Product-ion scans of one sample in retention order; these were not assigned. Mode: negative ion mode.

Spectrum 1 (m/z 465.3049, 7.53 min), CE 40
[(66.893 | 8) (96.959 | 92) (107.934 | 8) (213.774 | 84) (213.801 | 76) (238.775 | 8) (300.998 | 47) (338.993 | 8) (465.304 | 100)]

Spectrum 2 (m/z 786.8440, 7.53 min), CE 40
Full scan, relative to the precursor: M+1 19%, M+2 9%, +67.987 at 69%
[(129.858 | 49) (136.848 | 42) (159.997 | 52) (197.141 | 48) (207.822 | 51) (226.072 | 50) (300.980 | 100) (317.029 | 50) (413.338 | 48)]

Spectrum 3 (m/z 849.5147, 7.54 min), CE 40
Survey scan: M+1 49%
[(66.002 | 19) (78.958 | 34) (95.039 | 19) (97.941 | 21) (103.991 | 21) (211.759 | 22) (231.868 | 20) (300.978 | 100) (548.912 | 23) (710.826 | 47)]

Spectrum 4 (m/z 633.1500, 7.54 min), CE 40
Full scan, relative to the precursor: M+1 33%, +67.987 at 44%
[(124.001 | 16) (190.207 | 14) (257.257 | 14) (260.731 | 12) (300.978 | 100) (402.091 | 14)]

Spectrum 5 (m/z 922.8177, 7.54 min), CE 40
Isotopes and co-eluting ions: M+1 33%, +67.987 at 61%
[(300.984 | 100) (315.118 | 33) (443.704 | 34) (740.148 | 34)]

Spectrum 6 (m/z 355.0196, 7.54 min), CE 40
[(86.957 | 15) (114.074 | 16) (153.924 | 20) (190.992 | 26) (218.986 | 50) (228.992 | 20) (266.990 | 30) (287.226 | 21) (300.979 | 100) (314.991 | 51) (334.993 | 45)]

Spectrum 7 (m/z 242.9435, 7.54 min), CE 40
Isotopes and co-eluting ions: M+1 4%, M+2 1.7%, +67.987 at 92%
[(85.065 | 2) (118.965 | 16) (141.127 | 3) (146.960 | 70) (160.976 | 3) (174.955 | 100) (197.191 | 7) (214.911 | 4)]

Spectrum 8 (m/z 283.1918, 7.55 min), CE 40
[(65.953 | 6) (116.996 | 10) (132.917 | 8) (151.863 | 7) (154.994 | 9) (166.993 | 18) (194.989 | 18) (214.995 | 14) (216.991 | 28) (235.001 | 9) (239.202 | 44) (242.990 | 19) (251.841 | 7) (254.987 | 10) (262.996 | 21) (283.193 | 100)]

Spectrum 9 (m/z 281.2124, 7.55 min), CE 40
[(62.010 | 5) (102.956 | 6) (172.889 | 6) (173.221 | 5) (195.140 | 9) (201.984 | 6) (204.990 | 6) (212.999 | 10) (213.851 | 100) (216.990 | 7) (221.005 | 10) (232.985 | 14) (240.989 | 46) (248.968 | 6) (260.998 | 25) (263.203 | 12) (281.216 | 76)]

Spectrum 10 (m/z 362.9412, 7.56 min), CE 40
[(114.988 | 21) (130.983 | 42) (158.978 | 100) (216.254 | 33) (226.966 | 40) (247.128 | 5) (276.205 | 17) (278.117 | 6) (279.118 | 16) (283.003 | 5) (293.216 | 6) (294.216 | 78) (295.227 | 14) (300.996 | 9) (302.991 | 10) (316.203 | 10) (322.996 | 8) (342.998 | 7)]

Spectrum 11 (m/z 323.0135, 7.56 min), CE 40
[(56.935 | 19) (102.957 | 16) (178.993 | 33) (186.941 | 25) (198.999 | 29) (216.991 | 59) (235.001 | 22) (262.996 | 31) (282.980 | 23) (301.003 | 100) (302.992 | 80) (305.217 | 33)]

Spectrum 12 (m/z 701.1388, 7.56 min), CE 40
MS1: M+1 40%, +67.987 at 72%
[(80.921 | 16) (85.920 | 17) (98.026 | 15) (215.264 | 100) (300.969 | 31) (301.008 | 27)]

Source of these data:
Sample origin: Triticum aestivum
MS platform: Thermo Q Exactive HF-X Orbitrap
Preparation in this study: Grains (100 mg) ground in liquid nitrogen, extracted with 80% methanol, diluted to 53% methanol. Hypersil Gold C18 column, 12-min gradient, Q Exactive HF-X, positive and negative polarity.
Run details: extract: 80% methanol; strain: Zhengmai 7698; material: grain; method: negative polarity, C18; cultivar: ZM7698
Study: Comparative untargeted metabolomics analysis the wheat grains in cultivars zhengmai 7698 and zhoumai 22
